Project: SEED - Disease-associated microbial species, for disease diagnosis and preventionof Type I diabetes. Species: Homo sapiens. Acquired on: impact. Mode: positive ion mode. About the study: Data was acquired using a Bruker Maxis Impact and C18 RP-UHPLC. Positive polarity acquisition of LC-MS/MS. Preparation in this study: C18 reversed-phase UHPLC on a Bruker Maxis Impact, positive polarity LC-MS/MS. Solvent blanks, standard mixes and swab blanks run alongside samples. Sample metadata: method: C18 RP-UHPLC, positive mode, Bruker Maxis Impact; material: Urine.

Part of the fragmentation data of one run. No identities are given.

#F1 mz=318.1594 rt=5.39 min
79.055:5 105.035:6 109.101:7 120.084:8 121.092:6 137.060:8 138.093:7 149.061:16 150.063:6 177.000:7 180.102:100 181.105:15 206.049:21 207.056:5 224.060:41 240.055:6 242.069:57 258.061:7

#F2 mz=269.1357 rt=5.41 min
81.070:15 95.087:11 105.035:17 105.070:17 107.086:12 128.986:10 139.038:10 149.058:11 151.112:19 153.052:16 189.040:9 209.117:61 210.116:9 219.053:14 245.070:11 249.145:22 267.156:100 269.135:23

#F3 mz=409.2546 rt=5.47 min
105.069:3 107.085:5 109.101:3 127.075:3 133.100:4 193.122:4 195.120:4 269.135:4 271.225:3 335.187:5 351.176:3 353.201:7 371.207:6 389.228:4 389.323:3 407.205:5 407.243:13 409.254:100

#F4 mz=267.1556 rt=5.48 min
67.053:7 81.070:7 84.959:6 91.053:6 95.085:9 98.983:9 105.036:7 105.070:14 123.080:6 131.087:9 133.101:6 181.014:7 227.061:10 249.146:23 250.149:6 265.139:16 265.264:20 267.156:100

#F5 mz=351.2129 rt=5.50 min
93.070:5 95.086:8 105.035:7 105.069:4 109.101:4 121.101:4 149.060:4 163.077:4 291.193:18 292.195:4 303.146:3 333.286:11 335.190:11 348.287:5 349.198:15 349.236:5 349.286:11 351.211:100

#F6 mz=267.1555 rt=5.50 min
81.070:11 93.070:4 95.085:5 105.034:4 105.070:8 107.084:7 109.099:6 133.065:4 133.101:5 189.041:5 215.056:5 227.052:4 239.100:4 241.076:4 249.147:23 265.140:8 265.262:16 267.157:100

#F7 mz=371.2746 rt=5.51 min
81.067:4 97.062:4 109.101:7 119.084:5 131.085:6 133.100:7 135.117:5 145.100:4 147.116:4 149.060:6 159.117:4 163.075:4 245.070:7 263.081:5 353.198:12 354.210:5 369.260:14 371.275:100

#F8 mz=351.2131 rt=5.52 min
81.073:3 91.054:4 105.033:7 105.070:4 107.086:7 149.057:4 157.083:4 163.077:6 177.088:3 266.215:4 291.192:20 333.292:8 335.187:7 348.280:4 349.198:12 349.230:6 349.285:11 351.212:100

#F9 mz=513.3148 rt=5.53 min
133.101:3 135.081:3 161.133:4 203.142:3 217.123:3 221.154:4 261.109:5 279.154:3 327.192:8 429.226:4 447.240:17 448.242:5 449.256:3 465.250:8 495.307:4 510.347:4 511.298:18 513.315:100

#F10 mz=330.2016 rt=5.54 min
79.055:7 81.071:6 91.054:5 93.071:6 95.084:12 105.034:22 107.086:5 109.101:10 119.085:6 121.102:9 133.102:6 135.118:9 137.132:5 149.060:91 150.064:5 151.112:6 279.230:6 330.202:100

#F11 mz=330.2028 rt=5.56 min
81.070:10 93.070:9 95.085:10 105.034:22 107.085:10 109.101:8 119.085:8 121.101:8 123.079:6 125.096:9 131.085:6 133.100:6 135.116:6 137.132:6 149.060:78 245.070:6 279.232:7 330.203:100

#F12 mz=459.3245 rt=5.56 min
105.070:2 133.101:3 149.132:3 162.076:4 280.262:3 298.274:20 299.277:5 340.281:2 352.283:5 412.303:3 439.328:18 440.330:3 442.317:5 456.269:4 456.299:3 457.259:3 457.335:17 459.326:100

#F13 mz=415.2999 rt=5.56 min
107.085:3 109.101:2 119.085:3 125.096:3 131.087:4 135.080:3 135.116:5 161.133:3 231.090:3 335.148:3 335.183:4 353.197:16 354.203:3 371.208:13 372.213:3 400.322:3 413.277:16 415.301:100

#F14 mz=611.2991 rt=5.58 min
125.095:2 189.113:2 197.078:2 211.093:5 213.110:2 227.130:4 228.129:1 401.219:3 415.231:2 423.197:18 424.200:5 425.199:1 437.212:10 438.217:3 608.372:2 609.257:3 609.319:6 611.299:100

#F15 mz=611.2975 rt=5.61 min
125.094:2 171.102:1 189.113:2 197.077:2 211.093:6 213.110:2 227.127:4 337.099:1 401.218:2 402.218:1 423.195:19 424.198:5 437.211:9 438.214:3 608.331:2 608.384:2 609.320:5 611.298:100

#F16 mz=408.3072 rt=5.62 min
145.101:31 147.117:9 149.133:13 159.117:8 163.149:9 199.146:9 201.162:9 213.163:12 215.178:16 309.256:100 310.260:30 319.242:8 327.268:8 337.251:29 355.261:78 356.265:28 373.271:25 374.275:9

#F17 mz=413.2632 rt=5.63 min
93.070:1 133.103:1 147.116:1 209.118:1 309.259:1 311.262:1 351.181:1 353.197:1 355.262:2 356.264:1 369.192:1 371.210:1 392.749:1 401.250:1 401.751:1 411.223:1 411.265:1 413.263:100

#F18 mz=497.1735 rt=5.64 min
109.101:1 129.052:1 133.086:2 145.100:1 147.115:1 221.154:1 233.077:26 234.081:3 261.110:4 277.066:4 283.172:1 305.100:1 381.092:25 382.095:5 494.302:1 495.290:2 495.329:2 497.174:100

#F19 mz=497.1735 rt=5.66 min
95.085:1 119.085:1 129.052:3 133.087:1 145.101:1 161.132:1 233.077:27 234.081:3 261.109:5 277.067:8 278.070:1 283.173:1 305.097:1 375.138:2 381.092:26 382.096:6 495.291:2 497.174:100

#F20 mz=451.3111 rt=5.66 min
145.101:22 147.116:21 161.131:13 309.256:60 310.258:21 325.251:45 326.253:12 337.250:18 353.246:14 355.260:61 371.253:31 373.268:24 413.263:100 414.266:13 448.338:24 449.249:27 449.284:36 449.338:14

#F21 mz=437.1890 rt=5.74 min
93.070:1 107.085:3 119.084:2 121.040:5 121.100:1 125.095:1 127.110:1 131.085:1 133.100:1 135.079:2 149.093:1 303.118:3 353.196:1 371.209:3 417.264:3 434.256:2 435.268:22 437.189:100

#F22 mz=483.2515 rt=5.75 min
81.069:8 95.086:9 105.069:7 119.085:12 125.095:7 133.099:8 149.095:8 239.123:16 245.140:8 267.119:8 295.149:14 445.223:8 464.335:21 480.292:11 481.277:22 481.299:23 481.350:8 483.253:100

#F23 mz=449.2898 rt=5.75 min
95.087:35 109.099:32 119.085:39 133.064:55 133.099:27 149.131:20 151.063:28 159.116:20 231.174:27 253.193:20 353.248:28 395.294:44 413.300:43 430.322:21 446.257:21 446.289:23 447.232:63 447.269:100

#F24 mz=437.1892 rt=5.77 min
107.085:1 109.100:1 119.085:1 121.040:6 121.101:1 125.094:2 133.100:2 227.124:1 303.115:2 353.196:1 369.192:1 371.208:3 417.267:3 417.345:1 434.250:2 434.294:1 435.266:20 437.189:100

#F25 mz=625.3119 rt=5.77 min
211.093:5 227.127:4 437.210:17 438.213:4 477.984:4 539.999:11 558.010:4 622.021:100 623.025:26 625.312:55

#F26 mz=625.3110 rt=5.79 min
211.093:9 227.126:7 393.966:3 437.210:26 438.214:7 477.983:5 539.998:13 558.010:4 622.021:100 623.024:24 625.311:92

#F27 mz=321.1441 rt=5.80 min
97.101:12 107.085:5 123.115:7 125.095:19 151.075:5 161.058:8 171.031:11 189.043:18 209.047:17 227.057:43 228.060:8 245.068:100 246.072:11 263.078:62 264.082:7 301.092:12 319.108:6 319.183:13

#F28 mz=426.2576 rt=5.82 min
93.069:10 95.084:9 107.084:10 109.099:14 133.101:11 149.131:8 254.247:19 263.081:9 285.241:100 286.243:23 341.129:10 353.197:9 371.204:9 423.230:8 423.260:9 423.314:8 424.217:8 424.259:11

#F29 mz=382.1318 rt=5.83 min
105.030:15 107.086:22 135.118:16 149.000:14 194.999:33 213.035:100 215.018:21 259.092:29 259.160:15 335.144:22 335.265:16 337.121:16 379.239:37 379.279:39 379.325:93 380.245:24 380.336:26 382.131:87

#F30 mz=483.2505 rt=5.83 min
93.070:8 119.084:10 125.096:8 135.114:12 137.094:9 145.100:8 161.130:9 163.073:11 165.091:38 183.101:15 225.111:26 277.213:9 299.256:10 316.183:8 464.343:9 480.289:12 481.303:50 483.252:100
